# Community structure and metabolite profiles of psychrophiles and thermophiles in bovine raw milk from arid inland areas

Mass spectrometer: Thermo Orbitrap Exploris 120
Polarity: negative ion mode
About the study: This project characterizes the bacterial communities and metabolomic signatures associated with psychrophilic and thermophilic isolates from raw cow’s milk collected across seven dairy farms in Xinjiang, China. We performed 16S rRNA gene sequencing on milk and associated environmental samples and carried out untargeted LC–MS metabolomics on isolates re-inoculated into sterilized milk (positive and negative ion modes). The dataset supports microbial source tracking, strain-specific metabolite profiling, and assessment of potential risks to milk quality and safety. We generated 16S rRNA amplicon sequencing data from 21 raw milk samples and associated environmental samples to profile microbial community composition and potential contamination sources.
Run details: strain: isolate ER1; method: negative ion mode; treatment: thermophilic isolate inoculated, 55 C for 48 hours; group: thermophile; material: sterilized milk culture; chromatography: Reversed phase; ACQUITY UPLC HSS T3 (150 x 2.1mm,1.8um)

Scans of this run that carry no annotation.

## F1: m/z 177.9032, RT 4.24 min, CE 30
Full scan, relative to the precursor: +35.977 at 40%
42.3281 42
47.7108 40
54.7818 41
90.4629 47
172.0290 42
177.9035 100

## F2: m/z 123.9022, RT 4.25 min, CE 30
51.9757 8
94.0301 13
123.9025 100

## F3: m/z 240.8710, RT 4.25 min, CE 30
60.3244 32
90.8336 36
115.6377 33
196.0401 35
240.8716 100

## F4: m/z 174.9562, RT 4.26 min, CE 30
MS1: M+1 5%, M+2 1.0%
44.9983 20
59.0137 1
85.0300 2
111.0453 1
112.0488 4
118.9665 8
130.0230 2
130.0591 5
146.0540 1
146.9615 100
155.9473 2
156.9449 1
174.9564 9

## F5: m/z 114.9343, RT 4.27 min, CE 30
63.0184 6
71.0139 6
114.9344 100

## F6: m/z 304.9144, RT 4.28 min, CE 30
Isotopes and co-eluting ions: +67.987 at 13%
60.3824 20
83.4880 21
137.6922 21
146.9619 45
174.9561 100

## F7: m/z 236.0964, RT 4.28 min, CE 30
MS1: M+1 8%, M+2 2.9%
65.7003 46
79.4773 55
79.9575 54
108.7970 53
111.0876 54
113.1590 50
236.0972 100

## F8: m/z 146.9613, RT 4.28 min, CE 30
44.9983 50
102.9342 52
118.9665 100

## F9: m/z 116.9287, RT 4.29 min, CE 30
73.0296 1
99.9259 2
116.9287 100

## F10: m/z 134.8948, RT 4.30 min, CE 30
114.9420 1
134.8949 100

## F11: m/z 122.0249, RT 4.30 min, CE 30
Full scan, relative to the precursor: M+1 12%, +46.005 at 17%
94.0303 19
122.0247 100

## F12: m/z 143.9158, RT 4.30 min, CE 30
71.0139 2
99.9259 100
100.0771 1
100.9262 3
100.9339 2
143.9157 29

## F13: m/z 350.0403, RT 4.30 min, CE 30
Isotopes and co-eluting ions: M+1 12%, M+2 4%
61.9885 100
108.1329 93
108.8593 82
141.9977 93

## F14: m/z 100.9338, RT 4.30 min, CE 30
57.0348 11
59.0140 17
73.0297 42
100.9338 100

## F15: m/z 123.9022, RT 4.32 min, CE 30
50.0453 16
79.0757 19
94.0296 21
111.8648 16
123.9025 100

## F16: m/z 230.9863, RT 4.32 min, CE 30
83.0030 97
98.8512 95
112.4007 83
159.7594 100

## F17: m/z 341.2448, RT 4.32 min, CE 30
109.5314 100
123.5119 98

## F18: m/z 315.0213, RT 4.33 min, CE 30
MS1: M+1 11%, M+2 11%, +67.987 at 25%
102.0514 100
160.3089 77

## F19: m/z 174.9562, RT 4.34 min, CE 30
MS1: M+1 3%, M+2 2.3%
44.9983 21
85.0294 2
86.0329 1
112.0488 4
118.9666 8
130.0228 2
130.0590 4
146.9614 100
155.9474 2
156.9441 2
174.9562 8

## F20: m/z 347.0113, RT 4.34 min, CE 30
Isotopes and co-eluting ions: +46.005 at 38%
214.9130 64
217.3445 38
347.0124 100

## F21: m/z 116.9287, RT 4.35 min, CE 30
73.0297 1
99.9260 2
116.9287 100

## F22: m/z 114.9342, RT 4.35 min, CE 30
45.9679 7
75.9776 8
114.9343 100

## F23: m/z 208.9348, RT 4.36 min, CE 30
55.6262 88
70.8057 77
84.1434 100
88.1353 87
105.4270 78
120.1372 83
125.2391 86
158.6627 78
158.9053 88

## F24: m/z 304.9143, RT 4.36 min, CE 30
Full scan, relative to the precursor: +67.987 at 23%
85.5632 24
123.9664 22
174.9561 100

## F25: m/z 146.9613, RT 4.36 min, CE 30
44.9982 59
97.0291 33
102.9337 56
118.9670 100

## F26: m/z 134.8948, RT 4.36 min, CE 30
52.9358 1
99.9257 1
134.8949 100

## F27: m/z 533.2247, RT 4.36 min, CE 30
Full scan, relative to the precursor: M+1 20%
63.9990 42
103.0405 100
194.2210 47
330.8456 45
434.6623 48

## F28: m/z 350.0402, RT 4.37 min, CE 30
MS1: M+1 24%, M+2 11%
61.9885 100
116.9288 40
184.1937 12
254.9707 13

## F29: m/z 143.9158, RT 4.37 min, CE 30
99.9261 100
128.9299 10
143.9163 24

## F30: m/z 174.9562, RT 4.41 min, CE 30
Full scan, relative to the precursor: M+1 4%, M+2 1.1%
44.9983 21
85.0294 1
86.0324 1
102.0280 1
112.0484 4
118.9665 8
130.0232 1
130.0586 4
146.9614 100
147.9645 1
155.9473 2
156.9443 2
174.9565 10

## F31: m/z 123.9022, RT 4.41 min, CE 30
80.0668 11
94.0307 12
123.9026 100

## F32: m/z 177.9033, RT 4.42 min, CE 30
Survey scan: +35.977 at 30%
69.2943 57
177.9035 100

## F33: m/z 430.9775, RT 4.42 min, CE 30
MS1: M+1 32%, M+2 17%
54.7739 63
54.8580 70
116.9288 100
130.2415 60
196.5988 65
229.9532 64

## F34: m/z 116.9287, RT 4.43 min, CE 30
73.0296 1
99.9258 2
116.9287 100

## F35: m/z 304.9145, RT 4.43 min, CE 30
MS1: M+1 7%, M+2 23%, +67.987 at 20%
57.0825 37
133.1768 34
146.9616 56
157.0793 35
174.9560 100

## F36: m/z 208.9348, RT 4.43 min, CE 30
76.9705 91
176.9223 57
191.0575 100

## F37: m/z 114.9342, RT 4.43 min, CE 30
89.1973 8
94.2004 9
114.9344 100

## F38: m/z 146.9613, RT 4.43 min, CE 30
44.9099 28
44.9983 46
99.9283 37
102.9338 55
118.9667 100

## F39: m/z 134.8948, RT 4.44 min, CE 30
61.9073 1
92.0257 1
134.8949 100

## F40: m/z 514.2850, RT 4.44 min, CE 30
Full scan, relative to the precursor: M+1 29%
72.7781 65
73.2153 61
77.6305 53
98.7675 58
112.5155 56
263.1476 61
514.2825 100

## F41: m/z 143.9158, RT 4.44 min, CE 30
71.0140 3
85.0295 2
99.9260 100
100.0769 2
100.9260 2
100.9338 4
143.9159 26

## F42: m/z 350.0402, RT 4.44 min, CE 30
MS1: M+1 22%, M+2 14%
50.9753 98
83.2151 96
98.0053 100

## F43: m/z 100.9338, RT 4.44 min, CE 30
57.0349 14
59.0140 17
73.0296 41
100.9338 100

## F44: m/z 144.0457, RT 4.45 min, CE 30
78.0702 6
81.0994 6
99.9261 85
144.0459 100

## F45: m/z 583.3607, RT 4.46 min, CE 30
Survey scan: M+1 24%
85.8889 26
99.0090 100
249.1199 20
429.5000 20

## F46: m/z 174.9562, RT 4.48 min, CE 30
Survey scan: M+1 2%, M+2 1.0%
44.9983 20
85.0295 2
112.0488 4
118.9664 7
129.0560 1
130.0235 1
130.0587 3
146.0548 1
146.9615 100
155.9475 2
156.9451 2
174.9561 7

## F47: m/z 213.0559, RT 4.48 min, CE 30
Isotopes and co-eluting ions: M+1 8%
53.3823 12
54.7832 10
63.2522 11
69.2270 12
95.8269 11
152.1222 12
177.4521 11
177.7719 11
213.0559 100

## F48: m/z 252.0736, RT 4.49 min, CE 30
68.5362 79
78.9804 62
79.9575 100
252.0748 86

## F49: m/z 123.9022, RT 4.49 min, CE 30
70.0712 9
94.0301 20
123.9023 100

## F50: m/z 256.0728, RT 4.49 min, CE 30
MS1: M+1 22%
77.1336 85
93.7391 90
126.5327 100

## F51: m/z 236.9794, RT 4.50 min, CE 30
53.0424 21
97.0612 23
129.1422 20
236.9795 100

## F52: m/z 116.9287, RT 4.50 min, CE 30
73.0297 1
99.9260 2
116.9288 100

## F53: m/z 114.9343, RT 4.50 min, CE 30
49.5371 7
114.9346 100

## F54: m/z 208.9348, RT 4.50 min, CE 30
53.9801 55
76.9704 64
93.0005 60
191.0571 100

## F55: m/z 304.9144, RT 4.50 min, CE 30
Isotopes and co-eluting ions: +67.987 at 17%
96.5789 21
174.9565 100
237.7216 20
271.1560 20

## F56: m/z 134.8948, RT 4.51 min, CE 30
92.0256 1
134.8949 100

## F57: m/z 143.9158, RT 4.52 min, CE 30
60.9432 7
99.9261 100
143.9160 26

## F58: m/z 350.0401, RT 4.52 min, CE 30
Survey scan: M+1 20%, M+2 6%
58.8925 71
66.3833 78
67.5764 94
71.3249 100
75.2247 69
99.6418 80
193.3209 86
270.2399 83

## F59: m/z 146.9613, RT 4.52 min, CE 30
44.9983 43
102.9337 54
112.0811 24
118.9670 100

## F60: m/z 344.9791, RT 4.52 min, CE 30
60.3769 93
89.6581 89
113.2776 100
118.5517 83
125.6435 82
201.4029 88
259.5786 83
278.4671 77
